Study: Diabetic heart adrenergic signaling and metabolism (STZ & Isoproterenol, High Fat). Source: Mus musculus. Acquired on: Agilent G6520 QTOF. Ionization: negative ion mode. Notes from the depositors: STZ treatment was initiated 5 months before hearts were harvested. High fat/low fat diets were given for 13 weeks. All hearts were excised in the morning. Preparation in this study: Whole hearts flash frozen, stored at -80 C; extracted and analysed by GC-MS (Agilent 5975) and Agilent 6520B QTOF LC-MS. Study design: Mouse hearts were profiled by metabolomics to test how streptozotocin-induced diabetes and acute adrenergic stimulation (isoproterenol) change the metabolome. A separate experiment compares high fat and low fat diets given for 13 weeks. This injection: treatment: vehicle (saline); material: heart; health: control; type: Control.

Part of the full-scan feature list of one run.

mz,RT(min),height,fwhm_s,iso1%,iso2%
272.876,21.82,2.9e4,12,-,-
134.890,21.82,1.6e4,11,12,36
273.876,21.82,6.9e3,13,-,-
274.875,21.82,4.1e3,16,20,-
176.890,21.83,1.1e4,13,-,-
195.900,21.83,9.8e3,11,-,-
116.926,21.83,8.6e3,12,-,-
350.852,21.85,7.2e3,15,-,-
196.899,21.85,4.6e3,16,-,-
289.060,22.01,4.8e4,8,12,3
271.050,22.01,4.2e4,8,12,-
298.062,22.08,2.6e4,8,10,3
662.142,22.08,6.1e3,9,31,16
208.929,22.10,4.5e3,21,-,-
286.905,22.13,7.1e3,19,19,48
232.919,22.15,2.1e4,20,-,-
233.918,22.16,4.1e3,17,-,-
205.030,22.18,7.7e3,7,7,-
665.054,22.23,4.0e3,10,23,12
293.990,22.36,8.5e3,30,-,-
374.962,22.40,5.5e3,32,-,-
197.035,22.43,9.3e3,28,-,-
450.938,22.43,7.7e3,33,-,-
111.006,22.45,5.1e4,27,6,-
294.987,22.45,3.4e4,30,16,7
173.002,22.48,6.8e3,28,-,-
191.015,22.50,2.4e5,27,7,2
373.964,22.50,9.5e3,31,-,-
147.026,22.51,4.0e3,25,-,-
371.966,22.55,1.3e4,30,-,-
411.068,22.55,5.1e3,29,-,-
372.963,22.56,4.8e4,32,-,-
742.052,22.63,7.8e3,9,31,7
620.007,22.63,5.5e3,9,27,-
129.016,22.81,9.0e3,9,-,-
402.985,23.31,4.6e3,9,-,-
426.012,24.22,1.8e5,13,12,3
503.988,24.22,6.8e3,12,19,-
396.856,24.22,4.6e3,160,32,29
463.965,24.22,4.3e3,14,23,13
447.993,24.24,1.7e4,14,16,-
262.998,24.24,4.7e3,27,18,12
581.963,24.24,4.3e3,10,27,12
338.980,24.40,3.7e4,13,8,3
360.962,24.42,6.7e3,13,-,-
462.056,24.90,4.7e4,11,18,4
230.524,24.90,1.7e4,12,23,-
484.037,24.90,6.8e3,10,20,-
308.499,24.92,8.1e3,12,19,-
292.884,24.93,5.9e3,232,-,-
136.933,25.55,4.1e3,276,-,-
154.943,25.86,1.1e4,325,-,-
258.915,25.88,7.5e3,341,-,-
172.953,25.93,1.6e4,326,-,-
336.890,26.13,6.3e3,227,-,-
744.067,26.38,6.4e3,11,31,10
426.012,26.44,9.5e3,12,14,-
233.918,26.57,4.5e3,166,-,-
234.916,26.57,4.0e3,154,-,-
232.918,26.61,2.7e4,167,-,-
208.929,26.67,5.8e3,137,-,-
286.905,26.69,9.2e3,163,-,-
289.050,26.82,7.8e3,12,21,12
211.074,26.84,3.3e4,11,18,6
93.032,26.84,2.5e4,11,9,-
59.013,26.84,1.0e4,11,-,-
325.025,26.84,9.0e3,12,24,45
271.094,26.86,1.1e4,10,20,9
565.259,26.86,1.0e4,11,34,14
591.276,26.89,1.0e4,11,36,-
248.967,26.96,5.6e3,37,-,-
567.274,27.02,5.5e3,11,30,18
285.091,27.04,1.4e4,12,25,13
593.289,27.07,1.1e4,11,34,15
619.304,27.15,4.7e4,11,34,-
265.141,27.19,1.1e4,8,14,-
519.098,27.24,9.7e3,24,39,50
465.117,27.25,1.1e4,15,39,17
421.217,27.29,1.3e4,8,23,9
311.160,27.29,4.0e3,12,17,-
293.172,27.32,5.1e3,8,18,-
325.176,27.35,5.0e3,9,19,-
595.304,27.39,8.3e3,14,37,-
441.122,27.40,8.2e4,14,32,43
405.146,27.40,6.8e4,15,32,13
255.226,27.40,2.2e4,12,20,3
543.088,27.40,4.5e3,16,48,38
281.241,27.42,7.7e3,35,19,-
621.320,27.44,3.0e4,14,34,12
283.257,27.69,1.1e4,16,24,-
886.532,27.70,9.6e3,56,-,-
885.529,27.75,1.8e4,55,-,-
515.139,27.78,7.3e3,18,41,57
834.510,27.83,7.8e4,71,-,-
836.518,27.83,1.3e4,100,-,-
713.170,27.87,4.9e3,21,60,72
835.513,27.88,4.2e4,69,-,-
861.530,27.98,6.3e4,69,52,17
864.553,28.25,5.7e3,226,-,-
635.194,28.38,4.8e4,25,50,54
599.218,28.38,1.9e4,22,50,22
331.259,28.65,4.9e3,72,-,-
695.160,28.70,5.5e3,40,-,-
887.546,29.00,3.6e4,83,-,-
889.552,29.06,6.3e3,75,-,-
888.549,29.11,1.8e4,82,-,-
810.510,29.13,1.4e4,69,49,-
763.494,29.33,3.4e4,142,-,-
762.491,29.61,7.0e4,145,-,-
829.267,29.71,6.7e3,60,63,62
899.545,29.72,5.1e3,77,56,-
793.291,29.74,6.9e3,37,67,37
789.509,29.86,2.5e4,131,-,-
788.506,29.94,4.9e4,131,-,-
786.510,29.96,8.2e3,58,-,-
893.589,29.99,6.6e3,189,-,-
894.568,30.02,2.4e4,192,57,-
790.513,30.06,7.4e3,134,-,-
787.512,30.09,4.1e3,56,-,-
892.586,30.11,1.2e4,191,-,-
848.524,30.17,4.0e3,66,-,-
868.545,30.24,1.3e4,190,-,-
869.549,30.30,7.0e3,193,-,-
896.573,30.32,4.5e3,209,-,-
812.524,30.85,5.8e3,61,51,-
792.549,31.22,4.1e3,177,-,-
795.537,31.35,6.1e3,138,-,-
738.490,31.38,7.1e3,87,49,-
820.550,31.45,1.2e4,225,51,-
794.534,31.55,1.2e4,140,-,-
818.570,31.68,6.6e3,165,-,-
765.509,31.68,5.8e3,91,-,-
746.496,31.76,9.1e4,84,-,-
747.499,31.81,4.3e4,88,-,-
764.505,31.83,1.2e4,90,-,-
405.146,31.88,6.9e3,263,-,-
772.511,32.16,4.3e4,68,-,-
773.514,32.21,2.3e4,65,34,-
714.492,32.43,8.6e3,60,44,-
871.568,32.53,7.3e3,161,-,-
740.507,32.61,7.7e3,56,-,-
776.509,32.66,1.1e4,54,-,-
870.564,32.76,1.3e4,184,-,-
777.511,32.76,5.0e3,56,-,-
723.496,33.01,4.5e3,67,-,-
722.495,33.06,7.9e3,76,-,-
749.510,33.09,7.7e3,133,-,-
748.507,33.24,1.3e4,181,-,-
844.571,33.42,1.2e4,138,-,-
847.571,33.49,8.6e3,90,-,-
725.498,33.54,4.3e3,87,-,-
846.567,33.55,1.7e4,95,-,-
845.575,33.55,6.0e3,138,-,-
822.546,33.65,5.3e3,101,45,-
651.461,34.23,6.9e3,97,-,-
